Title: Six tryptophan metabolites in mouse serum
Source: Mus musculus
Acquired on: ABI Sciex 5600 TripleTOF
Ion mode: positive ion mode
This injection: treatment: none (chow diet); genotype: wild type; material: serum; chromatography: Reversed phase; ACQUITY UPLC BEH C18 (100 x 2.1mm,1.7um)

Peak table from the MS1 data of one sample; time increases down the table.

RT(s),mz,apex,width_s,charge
55,110.0082,8.5e3,8,-
55,147.1123,2.4e3,8,-
55,130.0862,1.9e3,10,-
65,203.0522,2.2e5,10,1
65,383.1159,6.3e4,8,1
65,162.1120,2.4e4,8,-
65,104.1065,1.0e4,10,-
65,365.1040,1.0e4,8,-
65,140.0677,5.9e3,16,-
65,689.2109,3.0e3,13,-
67,144.1016,1.3e4,8,-
67,97.0288,4.1e3,8,-
67,427.0938,3.0e3,10,-
67,116.0696,2.3e3,16,-
67,207.1962,2.2e3,8,-
73,169.0354,1.9e4,8,1
73,217.0682,9.1e3,8,-
75,158.1177,3.3e3,10,-
78,204.1230,5.9e4,26,-
78,79.0210,4.3e4,13,1
78,137.0454,1.1e4,28,1
78,63.9976,7.9e3,10,-
78,159.0275,2.5e3,10,-
78,637.1384,2.5e3,8,-
80,307.0831,2.6e4,13,-
83,484.1166,2.4e3,13,1
96,233.9823,2.1e3,23,-
99,335.9772,3.6e3,16,1
101,215.0162,6.8e3,31,1
101,150.0580,6.2e3,26,1
101,123.0546,4.4e3,23,1
101,133.0314,3.1e3,26,-
101,437.9727,2.1e3,10,-
104,307.0829,2.0e5,8,2
104,153.0405,2.0e4,8,-
104,484.1168,1.6e4,8,1
104,278.5728,1.1e4,13,2
104,556.1379,1.0e4,8,-
104,280.1390,8.0e3,8,-
104,275.5670,4.0e3,10,2
104,334.0424,1.9e3,16,-
104,429.5524,1.5e3,10,-
106,613.1582,2.4e5,8,1
106,182.0810,9.8e4,10,1
106,165.0544,4.5e4,10,-
106,136.0754,3.4e4,10,-
106,333.0862,3.3e4,8,-
106,290.1346,1.6e4,8,-
106,388.1093,8.1e3,10,2
106,635.1395,8.0e3,8,1
106,267.0580,4.2e3,10,-
106,298.5702,4.2e3,8,2
106,666.0691,4.1e3,8,-
106,130.0496,4.0e3,21,-
106,667.0765,3.6e3,8,-
106,113.0339,2.9e3,10,-
106,355.0742,2.5e3,13,-
106,538.1265,2.2e3,10,-
106,379.1046,2.0e3,13,-
106,306.1150,1.9e3,13,-
106,229.1542,1.6e3,16,-
109,248.1493,1.3e4,10,-
111,174.1234,3.4e3,8,-
111,203.0527,3.1e3,23,-
114,455.0886,3.5e3,16,-
114,231.0831,1.7e3,10,-
117,137.0456,9.9e3,13,-
117,291.0707,5.8e3,10,-
119,428.0790,2.2e3,10,1
122,86.0962,2.2e4,18,-
122,386.1123,4.5e3,10,-
130,132.1014,6.0e4,13,1
130,160.0751,3.3e4,10,1
130,177.1018,4.0e3,8,-
132,154.0831,1.8e3,26,-
143,218.1387,2.7e4,13,1
158,294.1547,4.5e3,23,-
158,276.1441,2.2e3,23,-
166,153.0406,1.6e3,16,1
166,285.0829,1.5e3,16,1
174,469.1058,3.0e3,10,-
174,641.1525,2.5e3,10,1
174,326.5887,2.0e3,16,2
176,262.1653,5.4e3,10,-
176,655.1688,4.1e3,8,1
176,328.0885,1.8e3,8,2
179,340.1594,1.9e3,13,-
184,311.1227,4.7e3,10,-
187,166.0856,9.4e4,8,1
187,120.0801,7.8e4,8,-
187,149.0594,3.0e3,8,-
187,107.0486,1.7e3,10,-
192,328.1381,6.5e3,8,-
192,297.1437,2.9e3,10,-
197,168.0628,3.0e3,10,-
205,225.0733,4.3e3,8,-
210,217.1047,3.7e3,10,-
210,213.0731,2.3e3,8,-
210,130.0862,2.0e3,13,-
212,406.1634,3.3e3,8,-
218,232.1547,9.4e4,10,1
225,189.0738,3.4e4,8,-
225,206.1005,1.9e4,8,-
225,146.0601,7.0e3,8,-
225,227.0791,4.6e3,8,-
244,239.0892,3.1e3,10,-
254,195.0809,6.4e3,8,1
257,227.0884,4.7e4,8,1
257,169.0854,1.3e4,10,1
257,151.0750,8.6e3,13,-
257,123.0799,6.8e3,10,1
257,187.0958,3.9e3,16,-
257,258.0178,1.6e3,10,-
262,155.0699,2.0e3,8,-
262,137.0592,2.0e3,8,-
264,173.0805,4.9e3,13,-
275,213.0734,4.2e3,8,-
275,173.0804,2.0e3,8,-
290,275.1465,2.9e3,8,-
293,180.0654,6.1e3,16,-
293,253.1049,4.6e3,8,-
298,211.0943,3.1e3,10,-
301,246.1703,7.3e3,16,-
301,217.1068,2.2e3,8,-
301,144.1016,2.1e3,18,-
303,239.0891,2.4e3,10,-
313,209.0787,9.5e3,8,-
313,169.0856,1.9e3,13,-
319,227.0887,3.1e4,8,-
319,187.0961,1.6e4,8,1
319,299.0443,1.7e3,16,-
324,241.1046,1.7e3,10,-
337,209.0785,5.3e4,10,-
337,123.0799,7.8e3,13,1
337,141.0907,5.0e3,16,-
337,169.0854,4.9e3,10,-
337,151.0750,3.8e3,13,-
337,95.0853,2.2e3,16,-
337,258.0184,1.7e3,10,-
339,271.1150,7.7e3,10,-
339,231.1222,6.2e3,13,-
342,289.1622,2.5e3,10,-
345,540.2722,4.0e3,10,-
347,285.1308,1.5e4,10,1
347,227.1278,4.8e3,8,-
347,245.1379,2.9e3,16,-
352,820.8662,8.9e4,8,-
352,547.5807,3.2e4,8,-
352,555.2419,9.0e3,8,-
352,565.2181,7.3e3,8,-
352,560.2292,3.9e3,10,-
355,821.3679,2.6e5,8,2
358,225.1104,1.7e3,10,-
360,253.1043,2.2e3,8,-
368,197.0776,1.5e4,8,-
368,139.0750,1.5e3,8,-
370,333.1881,1.9e3,10,1
373,255.1198,3.4e3,10,-
373,253.1039,1.8e3,13,-
378,531.2745,1.9e3,13,-
381,186.1118,1.6e3,8,-
383,241.1042,3.5e4,16,1
383,202.1152,3.5e3,10,-
383,313.0601,1.5e3,8,-
386,208.0953,1.9e3,13,-
386,230.0782,1.7e3,8,-
394,241.1040,1.9e4,10,-
394,201.1115,9.8e3,21,-
394,255.1196,3.9e3,8,-
394,197.1162,3.7e3,8,-
396,377.2142,2.0e3,13,-
407,241.1038,5.7e4,10,1
407,313.0603,3.5e3,10,-
407,263.0859,2.0e3,16,-
417,223.0936,4.9e3,10,-
417,299.1460,3.1e3,10,-
417,421.2389,1.6e3,10,1
417,259.1524,1.6e3,8,-
425,109.1005,2.3e3,13,-
425,167.1038,1.8e3,16,-
427,267.1198,1.7e3,16,-
430,441.1142,2.4e3,8,-
448,171.1008,7.7e4,8,1
448,211.0934,7.3e4,8,1
448,430.1281,5.2e4,8,-
448,125.0953,4.3e4,8,-
448,233.0750,7.8e3,8,-
448,143.1059,7.2e3,8,-
448,153.0903,7.1e3,8,-
448,189.1114,4.4e3,8,-
448,135.0799,4.2e3,8,-
448,97.1004,4.0e3,8,-
448,284.0561,1.5e3,13,-
451,283.0493,3.9e3,13,-
453,215.1272,5.1e4,16,1
453,313.1614,1.8e4,8,1
453,195.0979,3.4e3,8,-
453,311.1460,3.2e3,10,-
453,157.0852,2.1e3,10,-
459,233.1377,8.2e3,10,1
